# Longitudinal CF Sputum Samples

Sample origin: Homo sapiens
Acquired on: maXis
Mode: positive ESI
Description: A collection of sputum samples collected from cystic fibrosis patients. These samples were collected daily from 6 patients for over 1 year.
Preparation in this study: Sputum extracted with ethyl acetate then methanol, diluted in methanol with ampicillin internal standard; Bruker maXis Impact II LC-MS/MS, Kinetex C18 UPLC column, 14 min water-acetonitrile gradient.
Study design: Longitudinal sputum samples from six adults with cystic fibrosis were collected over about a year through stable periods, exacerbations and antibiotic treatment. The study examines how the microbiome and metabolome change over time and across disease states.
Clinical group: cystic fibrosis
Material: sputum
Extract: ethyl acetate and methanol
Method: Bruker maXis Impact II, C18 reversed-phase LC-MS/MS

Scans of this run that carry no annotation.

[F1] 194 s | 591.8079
- large [above 25% of base peak]: 591.807
- medium [5-25%]: 260.087, 490.779, 147.114, 370.206, 491.276, 345.176, 489.259, 405.725, 203.067, 374.241, 373.171
- small [below 5%]: 553.277, 129.105, 581.266, 110.075, 130.089, 157.064

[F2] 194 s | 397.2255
- large [above 25% of base peak]: 110.074, 209.103, 157.062, 120.084, 248.161, 147.115, 130.089, 86.101, 129.105, 143.120, 282.143, 171.115, 181.105, 115.053, 207.112, 175.071, 322.183, 223.155

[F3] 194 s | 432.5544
- large [above 25% of base peak]: 110.074, 120.083, 275.124, 215.139, 258.099, 312.191, 129.103, 201.125, 247.128, 251.149
- medium [5-25%]: 132.104, 169.100, 229.119, 361.176, 259.108, 223.155, 166.088, 422.193

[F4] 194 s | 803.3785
- large [above 25% of base peak]: 803.376, 668.285, 415.251, 686.294, 669.286, 555.203, 424.212, 559.307, 573.204
- medium [5-25%]: 473.285, 472.278, 311.136, 650.297, 396.218, 371.118, 442.230, 399.151, 658.310

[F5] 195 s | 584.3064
- large [above 25% of base peak]: 161.092, 422.882, 248.159, 454.907, 129.103, 322.186, 422.235, 287.118, 289.149, 294.179, 525.276, 215.137, 147.118, 201.126, 155.083, 439.249, 229.154, 187.104

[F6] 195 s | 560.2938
- large [above 25% of base peak]: 229.116, 558.257, 357.174, 201.124, 557.374, 200.104, 427.159, 358.164, 199.090, 201.087, 215.140, 558.377, 227.088, 422.884, 455.231, 312.187, 470.262, 243.133

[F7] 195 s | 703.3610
- large [above 25% of base peak]: 586.279, 401.201, 216.097, 300.156, 303.167, 383.195, 215.139, 187.073, 587.283, 287.128, 186.091, 569.256, 341.184, 229.152, 187.108, 242.154, 229.125, 517.297

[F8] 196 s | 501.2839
- large [above 25% of base peak]: 243.137, 271.139, 215.136, 485.275, 172.074, 129.104, 173.130, 201.087, 197.133, 259.102, 300.158, 120.080, 136.077, 229.119, 198.091, 110.070, 143.122, 189.121

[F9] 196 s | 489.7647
- large [above 25% of base peak]: 187.108, 201.124, 229.155, 120.083, 129.105, 183.113, 156.079, 86.100, 229.120, 357.175, 343.164, 243.134, 244.093, 110.073, 215.138, 243.109, 260.195, 223.156

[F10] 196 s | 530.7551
- large [above 25% of base peak]: 120.083, 235.108, 263.102, 229.118, 530.754, 472.217
- medium [5-25%]: 228.136, 416.701, 118.088, 183.114, 101.074, 277.119, 110.074, 84.049, 417.196, 522.243, 249.124, 268.140

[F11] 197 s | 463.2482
- large [above 25% of base peak]: 185.164, 120.083, 209.102, 161.095, 110.075, 455.907, 215.142, 84.049, 171.112, 197.127, 129.105, 195.085, 212.106, 440.898, 231.110, 166.088, 213.152, 217.083

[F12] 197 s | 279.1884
- large [above 25% of base peak]: 197.103, 214.129, 120.084
- medium [5-25%]: 198.106, 121.086, 166.084, 172.110, 138.069, 115.092, 180.077, 215.132, 118.088, 86.101
- small [below 5%]: 185.103, 127.087, 156.078, 202.107, 269.182

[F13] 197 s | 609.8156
- large [above 25% of base peak]: 251.149, 223.156, 609.818, 423.234, 156.078
- medium [5-25%]: 229.153, 110.075, 215.144, 224.158, 316.112, 229.116, 116.074, 201.124, 251.103, 201.085, 380.201, 608.309, 343.160

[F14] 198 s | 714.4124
- large [above 25% of base peak]: 228.134, 714.418, 299.206, 583.313, 186.086, 299.169, 566.289, 370.245, 495.258, 327.202, 257.126, 484.251, 398.239, 413.215, 396.187
- medium [5-25%]: 467.261, 129.103, 229.132

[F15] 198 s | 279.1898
- large [above 25% of base peak]: 120.083, 197.103, 214.130
- medium [5-25%]: 166.088, 121.085, 186.089, 115.088, 155.080
- small [below 5%]: 232.157, 201.120, 110.077, 112.091, 84.049, 131.092, 272.180, 101.092, 156.111, 233.117

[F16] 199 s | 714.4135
- large [above 25% of base peak]: 714.409, 228.136, 299.172, 495.253, 583.315, 299.207, 186.090, 398.242, 327.200, 257.124, 486.252, 388.215, 396.182, 584.319, 467.256, 566.289
- medium [5-25%]: 467.224, 512.276

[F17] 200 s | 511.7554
- large [above 25% of base peak]: 120.084, 263.101, 118.089, 215.141, 229.115, 235.107, 136.078, 225.098, 86.102
- medium [5-25%]: 229.150, 189.126, 129.105, 201.122, 258.108, 187.070, 110.075, 197.126, 444.237

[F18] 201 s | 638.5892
- large [above 25% of base peak]: 357.174, 408.189, 635.385, 609.317, 472.201, 638.588, 201.125, 471.220, 636.290, 591.317, 263.105, 636.391, 189.122, 287.136, 391.159, 230.116, 101.074, 243.107

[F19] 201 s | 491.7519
- large [above 25% of base peak]: 187.107, 251.151, 223.155
- medium [5-25%]: 120.083, 215.139, 298.139, 110.076, 312.188, 201.122, 445.205, 244.095, 419.241, 245.075, 178.132, 252.151, 417.219, 229.118, 263.136

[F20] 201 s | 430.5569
- large [above 25% of base peak]: 251.148, 227.114, 223.155, 120.083, 110.074, 169.097, 298.139, 419.239
- medium [5-25%]: 141.103, 178.136, 156.078, 326.178, 166.060, 209.104, 173.129, 397.216, 228.119, 129.104

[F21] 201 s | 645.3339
- large [above 25% of base peak]: 251.149, 645.335, 223.156
- medium [5-25%]: 227.114, 252.153, 110.074, 494.268, 643.348
- small [below 5%]: 111.077, 642.359, 224.157, 229.156, 215.140, 546.256, 326.177, 229.118, 643.445, 132.102

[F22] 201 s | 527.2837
- large [above 25% of base peak]: 215.138, 312.190, 249.122, 277.117, 253.117, 120.083, 185.164, 166.087, 213.159, 209.104, 364.149
- medium [5-25%]: 187.105, 263.139, 201.125, 346.160, 199.108, 278.118, 313.195

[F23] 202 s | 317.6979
- large [above 25% of base peak]: 120.083, 84.086
- medium [5-25%]: 129.104, 183.149, 141.103, 166.086, 210.158, 271.213, 185.166, 199.143, 170.060, 155.120, 201.121, 121.086, 200.175, 107.051, 171.116, 173.127

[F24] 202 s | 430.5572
- large [above 25% of base peak]: 251.149, 223.154, 110.074, 227.114, 120.084, 169.098, 298.138
- medium [5-25%]: 209.103, 270.144, 326.180, 419.238, 405.222, 141.105, 156.077, 178.134, 138.068, 252.154, 377.231

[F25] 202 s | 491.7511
- large [above 25% of base peak]: 187.109, 251.149
- medium [5-25%]: 223.155, 298.139, 120.083, 188.112, 110.075, 445.205, 215.139, 141.102, 169.098, 419.238
- small [below 5%]: 417.209, 129.104, 263.141, 201.124, 86.101, 178.136

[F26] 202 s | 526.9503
- large [above 25% of base peak]: 215.139, 312.192, 253.118, 249.122, 277.117, 120.083, 213.161
- medium [5-25%]: 185.163, 187.109, 526.953, 364.151, 313.192, 166.088, 110.074, 209.105, 201.123, 229.156, 186.169

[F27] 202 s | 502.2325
- large [above 25% of base peak]: 136.077, 466.201, 209.104, 435.204, 280.135, 102.059, 337.155, 306.155
- medium [5-25%]: 129.105, 110.073, 159.094, 173.094, 272.122, 231.169, 192.079, 201.123, 132.102, 417.246

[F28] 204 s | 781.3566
- large [above 25% of base peak]: 781.354
- medium [5-25%]: 779.433, 337.170, 562.307, 778.427, 717.332, 575.803, 703.333, 575.834, 307.139, 777.413, 778.341, 776.020, 665.298, 407.220, 743.392, 779.326, 245.087

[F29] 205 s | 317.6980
- large [above 25% of base peak]: 120.083, 84.085
- medium [5-25%]: 129.104, 166.087, 183.151, 121.086, 141.104, 257.197, 103.056, 200.175, 210.161, 155.118, 271.212, 185.163
- small [below 5%]: 171.112, 188.071, 197.166, 270.180

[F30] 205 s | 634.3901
- large [above 25% of base peak]: 634.387
- medium [5-25%]: 242.149, 407.228, 129.104, 469.308, 166.087, 341.256, 171.114, 84.086, 313.262, 323.240, 441.312, 228.171, 197.166, 237.125, 294.143, 470.312, 200.176

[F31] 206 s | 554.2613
- large [above 25% of base peak]: 435.201, 548.285, 136.078, 306.159, 521.729, 379.184, 297.153, 438.229, 549.283, 436.220, 325.151, 457.211, 102.057
- medium [5-25%]: 417.246, 550.285, 201.084, 229.160, 522.233

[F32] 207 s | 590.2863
- large [above 25% of base peak]: 239.103, 182.081, 136.078, 439.226, 421.218, 350.134
- medium [5-25%]: 293.111, 340.159, 440.234, 193.098, 368.143, 240.108, 590.283, 377.144, 165.054, 471.239, 499.748, 531.198

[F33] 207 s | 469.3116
- large [above 25% of base peak]: 120.083, 159.093, 170.063, 129.106, 446.262, 132.082, 130.065
- medium [5-25%]: 233.167, 199.108, 203.065, 86.099, 240.133, 84.085, 349.205, 190.074, 115.056, 136.077, 248.157

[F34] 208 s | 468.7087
- large [above 25% of base peak]: 159.092, 170.061, 120.083, 129.104, 190.069, 460.194, 446.255, 240.134, 260.197
- medium [5-25%]: 233.166, 285.083, 130.068, 460.698, 389.240, 132.081, 104.055, 261.158, 197.132

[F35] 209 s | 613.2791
- large [above 25% of base peak]: 136.077, 520.244, 613.281, 548.285, 520.751, 187.071, 407.156, 435.197
- medium [5-25%]: 478.181, 120.083, 159.078, 384.227, 350.132, 483.288, 221.096, 292.129, 349.150, 539.752

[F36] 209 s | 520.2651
- large [above 25% of base peak]: 260.104, 175.071, 120.083, 203.070, 129.105, 157.063, 345.193, 143.119, 136.078, 373.184, 131.083, 215.141, 171.114, 209.105, 243.131, 245.076, 237.126, 261.106

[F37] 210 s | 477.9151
- large [above 25% of base peak]: 280.138, 120.083, 227.115, 110.073, 393.220, 169.094, 201.122, 265.153, 166.090, 308.174, 209.104, 136.079
- medium [5-25%]: 251.151, 187.103, 365.237, 129.106, 185.135, 328.158

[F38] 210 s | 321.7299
- large [above 25% of base peak]: 147.113, 199.180, 143.120, 86.101, 227.176, 246.176, 129.107, 130.088, 185.162, 130.069
- medium [5-25%]: 247.182, 189.074, 144.123, 266.178, 197.100, 228.176, 87.105, 110.106

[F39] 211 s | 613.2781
- large [above 25% of base peak]: 136.077, 187.071, 613.276, 548.284, 520.243, 520.742, 159.078, 221.091
- medium [5-25%]: 478.191, 350.135, 435.198, 292.128, 306.160, 387.224, 407.157, 521.253, 604.266, 450.197

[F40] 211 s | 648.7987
- large [above 25% of base peak]: 258.107, 648.798, 548.287, 619.320, 574.273, 393.179, 421.170, 129.069, 306.158
- medium [5-25%]: 435.202, 407.191, 226.118, 521.237, 136.079, 520.245, 259.113, 478.192, 249.155

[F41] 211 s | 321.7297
- large [above 25% of base peak]: 143.121, 246.181, 199.180, 147.115, 185.168, 86.100, 130.090, 227.177, 129.103, 213.160
- medium [5-25%]: 247.183, 84.086, 200.183, 238.196, 171.113, 186.165, 296.165, 144.124

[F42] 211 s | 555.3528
- large [above 25% of base peak]: 555.354, 325.149
- medium [5-25%]: 297.154, 438.234, 218.150, 129.103, 147.115, 229.154, 326.150, 496.356, 410.236, 497.358, 130.089, 245.074
- small [below 5%]: 136.076, 217.079, 331.237, 284.122

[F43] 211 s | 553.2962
- large [above 25% of base peak]: 297.156, 129.105, 496.359, 325.147, 468.365, 218.148, 383.274, 229.154
- medium [5-25%]: 298.157, 120.082, 479.334, 130.087, 253.163, 497.362, 284.124, 469.365, 110.077, 86.099

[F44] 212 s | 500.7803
- large [above 25% of base peak]: 173.130, 215.139, 201.123, 131.084, 486.251, 86.101, 349.724, 159.093, 159.078, 216.143
- medium [5-25%]: 298.154, 120.080, 136.078, 227.143, 132.085, 129.104, 174.129, 244.131

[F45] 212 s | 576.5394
- large [above 25% of base peak]: 548.283, 136.078, 435.205, 159.092, 306.158, 298.139, 567.813, 549.287, 129.104, 201.086, 110.075, 576.536, 286.182, 466.910, 421.891, 457.255, 187.106, 155.118

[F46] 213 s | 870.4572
- large [above 25% of base peak]: 628.328, 870.456, 398.165, 629.334, 739.358, 497.233
- medium [5-25%]: 640.295, 721.345, 622.280, 740.366, 399.168, 287.133, 722.344, 285.157, 610.320, 612.309, 711.366, 498.232

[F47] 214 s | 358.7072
- large [above 25% of base peak]: 173.129, 254.161
- medium [5-25%]: 120.084, 185.104, 259.152, 237.134, 195.112, 194.129, 86.101, 263.139, 116.071, 356.211, 128.109, 115.088, 255.164, 238.137, 272.174, 332.172

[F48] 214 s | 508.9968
- large [above 25% of base peak]: 270.181, 166.087, 185.165, 213.160, 215.139, 120.086, 341.217, 173.130, 435.199, 237.122, 313.226, 159.093, 136.078, 242.148
- medium [5-25%]: 171.114, 230.074, 102.058, 506.295

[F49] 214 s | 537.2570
- large [above 25% of base peak]: 120.083, 188.070, 345.164, 235.117, 231.095, 136.078, 223.153, 86.100, 102.059, 225.095, 491.235, 197.128
- medium [5-25%]: 183.150, 159.090, 286.134, 243.140, 110.074, 215.135

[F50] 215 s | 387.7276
- large [above 25% of base peak]: 129.105, 145.099, 159.093, 186.125, 173.093, 303.201, 246.180, 141.104
- medium [5-25%]: 130.070, 157.137, 272.172, 229.156, 170.061, 355.175, 101.076, 86.101, 187.086, 227.083

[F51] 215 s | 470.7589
- large [above 25% of base peak]: 120.083, 446.259, 233.164
- medium [5-25%]: 248.160, 447.264, 261.158, 234.166, 121.085, 349.203, 207.112, 237.122, 428.246, 110.074, 229.153, 86.100, 282.145, 359.191, 129.104

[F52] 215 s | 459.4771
- large [above 25% of base peak]: 237.123, 136.077, 110.074, 235.118, 120.083, 283.144
- medium [5-25%]: 166.062, 238.125, 147.114, 246.179, 129.105, 442.889, 285.134, 207.124, 363.697, 201.124, 130.088, 192.102

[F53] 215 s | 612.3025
- large [above 25% of base peak]: 237.123, 612.300, 265.117, 120.083
- medium [5-25%]: 235.118, 523.931, 524.265, 474.903, 589.328, 483.293, 363.698, 246.182, 266.121, 238.126, 412.185, 475.245, 382.185, 110.074

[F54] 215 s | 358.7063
- large [above 25% of base peak]: 173.130, 254.162, 155.084, 86.100, 201.122, 185.101, 195.114
- medium [5-25%]: 259.155, 120.083, 216.121, 237.137, 116.071, 263.138, 174.130, 155.123, 197.131, 332.174, 129.104

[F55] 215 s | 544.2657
- large [above 25% of base peak]: 286.177, 435.197, 251.149, 159.094, 169.099, 287.179
- medium [5-25%]: 298.138, 141.105, 313.184, 120.082, 390.196, 102.058, 223.158, 304.160, 389.698, 110.074, 189.123, 129.103

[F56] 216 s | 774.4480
- large [above 25% of base peak]: 774.446, 489.280, 286.171
- medium [5-25%]: 303.200, 159.094, 558.299, 372.189, 226.127, 772.419, 355.166, 501.174, 246.184, 230.071, 186.126, 229.153, 229.115, 771.518, 173.093

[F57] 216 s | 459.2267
- large [above 25% of base peak]: 110.073, 237.123, 136.078, 120.084, 235.119, 283.145, 147.114, 442.893, 166.062
- medium [5-25%]: 246.180, 192.101, 130.088, 129.105, 363.697, 265.115, 207.124, 137.083, 201.126

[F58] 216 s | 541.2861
- large [above 25% of base peak]: 286.175, 169.098, 251.148
- medium [5-25%]: 223.156, 528.245, 120.084, 141.103, 435.200, 298.138, 287.179, 159.093, 445.205, 188.073, 390.198, 189.125, 387.222, 110.075, 205.098

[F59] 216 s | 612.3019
- large [above 25% of base peak]: 237.123, 265.117, 612.301, 474.904
- medium [5-25%]: 524.267, 120.083, 523.928, 266.120, 384.226, 235.116, 286.179, 173.091, 147.117, 215.139, 136.076, 110.073, 288.136, 238.125

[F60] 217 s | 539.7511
- large [above 25% of base peak]: 286.174, 169.098, 251.148
- medium [5-25%]: 223.155, 141.104, 389.695, 287.179, 528.246, 188.072, 189.124, 120.084, 298.136, 398.701, 215.139, 445.208
- small [below 5%]: 387.220, 390.192, 419.235

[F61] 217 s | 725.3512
- large [above 25% of base peak]: 725.349
- medium [5-25%]: 215.142, 722.414, 475.258, 722.319, 643.303, 723.311, 568.281, 435.199, 622.332, 187.107, 613.349, 677.980
- small [below 5%]: 315.127, 230.130, 143.081, 691.336, 723.410

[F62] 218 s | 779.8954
- large [above 25% of base peak]: 779.894
- small [below 5%]: 279.131, 776.406, 777.414, 226.117, 726.362, 581.271, 735.367, 444.209, 582.804, 504.231, 661.813, 203.068, 778.341, 662.856, 679.367, 728.357, 398.246

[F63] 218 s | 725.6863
- large [above 25% of base peak]: 725.685
- medium [5-25%]: 568.281, 439.736
- small [below 5%]: 159.094, 675.994, 678.321, 649.810, 723.693, 676.333, 650.315, 215.139, 723.391, 722.407, 723.337, 386.178, 329.161, 471.252, 720.017

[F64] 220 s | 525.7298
- large [above 25% of base peak]: 273.132, 276.040, 187.146, 129.104, 260.195, 130.068, 381.209, 280.137, 423.233, 120.083, 240.132, 156.079, 265.116, 371.225, 159.091, 215.139, 301.123, 199.089

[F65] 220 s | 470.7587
- large [above 25% of base peak]: 120.083, 446.259, 233.165
- medium [5-25%]: 248.160, 447.262, 349.206, 261.159, 282.143, 428.248, 207.112, 121.086, 234.167, 181.098, 199.108, 86.101, 129.104, 230.149, 171.114

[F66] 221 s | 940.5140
- large [above 25% of base peak]: 940.512
- medium [5-25%]: 446.258, 447.263
- small [below 5%]: 680.357, 937.897, 233.165, 938.155, 937.385, 204.087, 330.180, 848.405, 517.803, 933.714, 282.151, 744.879, 937.431, 448.267, 937.129

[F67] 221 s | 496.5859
- large [above 25% of base peak]: 129.104, 157.063, 175.072, 145.099, 120.083, 136.079, 203.067, 166.086, 471.271, 173.097, 110.076, 452.256, 143.121
- medium [5-25%]: 322.181, 494.235, 186.124, 159.082, 327.174

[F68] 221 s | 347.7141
- large [above 25% of base peak]: 251.150, 344.173, 223.153, 110.074, 132.103, 86.099, 178.134
- medium [5-25%]: 136.077, 233.140, 302.159, 316.176, 242.148, 160.045, 303.164, 120.080, 224.141, 166.088, 345.168

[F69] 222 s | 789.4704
- large [above 25% of base peak]: 640.364, 789.469, 622.355, 658.372, 353.215, 541.295, 523.287, 254.150, 371.228, 559.304, 272.159, 641.368, 623.354, 542.299, 357.177, 424.216
- medium [5-25%]: 456.242, 419.251

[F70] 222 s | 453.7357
- large [above 25% of base peak]: 173.129, 417.243, 230.077, 120.084, 451.225, 202.083, 302.169
- medium [5-25%]: 184.072, 281.113, 185.059, 229.155, 201.121, 288.207, 418.244, 373.230, 254.161, 343.156, 452.232

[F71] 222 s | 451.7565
- large [above 25% of base peak]: 173.129, 230.078
- medium [5-25%]: 201.122, 351.697, 120.084, 185.058, 417.246, 174.132, 254.157, 229.154, 384.199, 385.215, 167.044, 271.178, 129.102, 281.110, 279.161, 343.162

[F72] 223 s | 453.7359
- large [above 25% of base peak]: 173.129, 230.077, 451.228, 417.242, 202.082, 281.112, 288.203, 185.056, 201.124
- medium [5-25%]: 120.085, 452.231, 254.160, 304.158, 184.074, 343.161, 175.121, 401.225, 271.177

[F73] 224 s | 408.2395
- large [above 25% of base peak]: 326.170, 367.243, 254.157, 237.134, 129.104, 120.082, 235.115, 401.226, 302.169, 211.138, 303.143, 118.087, 402.231, 86.100
- medium [5-25%]: 205.116, 84.085, 127.090, 183.152

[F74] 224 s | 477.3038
- large [above 25% of base peak]: 199.181, 227.176, 120.084, 86.101, 215.138, 397.208
- medium [5-25%]: 229.156, 284.124, 369.214, 235.109, 440.248, 228.179, 468.249, 254.068, 243.130, 364.717, 285.126, 265.161
